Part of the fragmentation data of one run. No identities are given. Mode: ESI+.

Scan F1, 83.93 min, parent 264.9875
ion 222.9770: 999
ion 223.9782: 715
ion 264.9869: 693
ion 224.9790: 278
ion 221.9929: 90
ion 207.0035: 33
ion 247.9718: 29

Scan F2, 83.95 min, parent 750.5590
ion 184.0737: 999
ion 185.0770: 177
ion 626.5815: 147
ion 426.7436: 68
ion 186.0771: 61
ion 104.0602: 59
ion 267.0213: 55
ion 601.3433: 55
ion 552.9432: 55
ion 101.0339: 55

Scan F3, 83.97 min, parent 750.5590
ion 626.7388: 999
ion 390.3932: 735
ion 732.6119: 652
ion 690.7429: 631
ion 184.0181: 621
ion 665.7433: 335
ion 364.3297: 293
ion 479.5399: 265
ion 692.6331: 264
ion 627.6894: 221

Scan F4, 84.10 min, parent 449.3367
ion 431.4119: 999
ion 291.1895: 410
ion 141.0454: 330
ion 290.1306: 307
ion 389.2827: 298
ion 391.2393: 279
ion 142.0629: 218
ion 289.2320: 217
ion 309.2458: 210
ion 433.0143: 191

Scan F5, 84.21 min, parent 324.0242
ion 264.9874: 999
ion 264.0033: 445
ion 222.9768: 197

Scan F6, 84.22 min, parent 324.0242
ion 264.0032: 999
ion 265.0659: 909
ion 306.2552: 691
ion 307.2260: 291
ion 305.3326: 239
ion 282.3333: 217
ion 180.0862: 212
ion 266.0647: 195
ion 179.0144: 163
ion 267.0908: 141

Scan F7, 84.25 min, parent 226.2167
ion 208.1725: 999
ion 166.1897: 975
ion 181.0620: 738
ion 209.2210: 431
ion 167.2021: 389
ion 184.8616: 357
ion 100.1322: 223
ion 191.0769: 135
ion 155.1878: 121
ion 142.1617: 111

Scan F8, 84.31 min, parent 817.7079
ion 184.0368: 999
ion 799.8187: 478
ion 184.9901: 280
ion 186.0783: 79
ion 800.9178: 77
ion 758.6221: 62
ion 759.7881: 55
ion 757.7206: 51
ion 693.9415: 34
ion 459.0566: 22

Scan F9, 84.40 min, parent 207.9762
ion 207.9763: 999
ion 166.0863: 40
ion 190.1579: 13
ion 190.1222: 11
ion 118.0572: 10
ion 107.0107: 9
ion 162.0941: 9
ion 171.8988: 9

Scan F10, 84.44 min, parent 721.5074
ion 703.8474: 999
ion 704.6599: 830
ion 184.1162: 787
ion 661.6625: 605
ion 703.1177: 515
ion 596.5439: 386
ion 685.5598: 376
ion 663.2979: 371
ion 659.4955: 368
ion 591.5031: 364

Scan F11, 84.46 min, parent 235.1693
ion 118.0951: 999
ion 217.1790: 177
ion 193.0662: 164
ion 175.1346: 42
ion 218.1920: 36
ion 179.1087: 34
ion 189.0588: 26
ion 207.1560: 20

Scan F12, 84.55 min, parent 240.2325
ion 181.0169: 999
ion 181.9362: 988
ion 180.0630: 467
ion 222.1665: 426
ion 223.0953: 289
ion 86.0830: 168
ion 154.1491: 126
ion 199.0703: 120
ion 212.1113: 109
ion 194.2213: 108

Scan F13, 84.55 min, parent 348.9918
ion 288.9825: 999
ion 291.0935: 305
ion 274.2067: 277
ion 256.9848: 245
ion 152.1796: 238
ion 257.2888: 225
ion 290.0559: 210

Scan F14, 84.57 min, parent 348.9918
ion 331.2861: 999
ion 289.1679: 185
ion 332.1338: 133
ion 195.1263: 114
ion 306.1230: 108
ion 291.2081: 101
ion 267.1351: 97
ion 262.1291: 93
ion 313.3383: 78
ion 307.2079: 76

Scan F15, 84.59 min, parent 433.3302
ion 98.9839: 999
ion 149.0232: 624
ion 210.9503: 309
ion 208.9538: 220
ion 320.9233: 67
ion 322.9193: 67
ion 350.7354: 58
ion 179.0253: 56
ion 301.8904: 52
ion 172.1576: 49

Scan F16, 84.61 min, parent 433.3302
ion 320.8937: 999
ion 275.0744: 902
ion 289.2586: 879
ion 416.3763: 801
ion 322.9777: 777
ion 415.3055: 734
ion 141.0539: 646
ion 127.1225: 462
ion 375.2063: 349
ion 293.1269: 346

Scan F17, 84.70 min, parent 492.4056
ion 474.4607: 999
ion 434.2521: 368
ion 475.3821: 301
ion 433.2625: 221
ion 270.2344: 201
ion 483.3458: 143
ion 432.2416: 123
ion 407.1208: 121
ion 271.0999: 106
ion 431.4079: 101

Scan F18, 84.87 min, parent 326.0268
ion 266.0244: 999
ion 267.0172: 441
ion 308.3508: 218
ion 309.3293: 112
ion 284.1369: 89
ion 265.2903: 69
ion 295.6792: 44
ion 269.1544: 39
ion 282.2639: 37
ion 289.2974: 33

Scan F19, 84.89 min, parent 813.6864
ion 183.9628: 999
ion 795.8148: 261
ion 753.7169: 115
ion 755.6900: 102
ion 754.6494: 101
ion 796.8466: 78
ion 795.1085: 66
ion 557.4818: 59
ion 729.4749: 33
ion 553.0120: 32

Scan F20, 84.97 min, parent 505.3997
ion 487.5364: 999
ion 497.0710: 477
ion 447.3385: 423
ion 488.4807: 335
ion 445.2882: 281
ion 469.3094: 262
ion 461.5439: 127
ion 446.2820: 122
ion 399.3578: 115
ion 491.4216: 108

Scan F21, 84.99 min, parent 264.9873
ion 247.2674: 999
ion 133.1320: 627
ion 132.0650: 342
ion 223.2087: 122
ion 134.1044: 99
ion 209.1813: 88
ion 206.9736: 87
ion 191.0007: 78
ion 205.8341: 77
ion 229.2147: 65

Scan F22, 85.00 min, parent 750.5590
ion 184.0734: 999
ion 185.0774: 211
ion 626.5790: 129
ion 182.9088: 73
ion 482.1955: 73
ion 443.1045: 71
ion 124.8284: 69
ion 157.8921: 62
ion 138.9441: 61
ion 445.2587: 60

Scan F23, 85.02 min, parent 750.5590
ion 626.7663: 999
ion 732.8973: 735
ion 364.3694: 606
ion 185.0338: 547
ion 390.4826: 462
ion 733.6976: 370
ion 690.9539: 366
ion 184.0367: 338
ion 692.8686: 275
ion 715.7090: 259

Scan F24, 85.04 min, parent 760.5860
ion 183.9836: 999
ion 743.5085: 119
ion 742.6913: 82
ion 505.4004: 37
ion 702.8434: 24
ion 282.0233: 23
ion 700.5897: 20

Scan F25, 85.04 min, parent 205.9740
ion 205.9742: 999
ion 163.9800: 29
ion 105.0641: 19
ion 157.0018: 19
ion 154.9760: 16

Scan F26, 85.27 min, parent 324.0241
ion 264.9988: 999
ion 264.0723: 935
ion 306.2823: 621
ion 305.2675: 344
ion 266.0766: 264
ion 307.1620: 251
ion 263.3193: 219
ion 180.0639: 122
ion 262.0299: 105
ion 210.1630: 93

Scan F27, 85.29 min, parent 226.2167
ion 166.0974: 999
ion 208.1832: 657
ion 181.1277: 337
ion 209.2600: 328
ion 167.1028: 315
ion 180.1131: 312
ion 184.9835: 266
ion 86.0821: 210
ion 155.0933: 185
ion 164.1192: 99

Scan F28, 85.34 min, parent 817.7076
ion 184.0678: 999
ion 799.9100: 300
ion 185.0212: 212
ion 757.6547: 104
ion 758.8477: 84
ion 800.7541: 72
ion 732.6490: 44
ion 781.7912: 37
ion 759.7144: 31
ion 694.7117: 29

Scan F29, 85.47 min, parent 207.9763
ion 207.9763: 999
ion 166.0861: 18
ion 190.1218: 16
ion 148.1118: 12

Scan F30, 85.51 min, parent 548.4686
ion 475.4055: 999
ion 531.5313: 621
ion 530.5456: 448
ion 539.9708: 343
ion 490.4684: 286
ion 488.5152: 251
ion 306.2901: 216
ion 489.4982: 215
ion 487.7470: 160
ion 502.5257: 158

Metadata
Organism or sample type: Homo sapiens
MS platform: LTQ Orbitrap Velos
Sample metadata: method: lipidomics LC-MS/MS, positive mode, HSS T3, LTQ Orbitrap Velos; material: primary lung fibroblasts; treatment: mock infection (no virus); time: 12 h
Project: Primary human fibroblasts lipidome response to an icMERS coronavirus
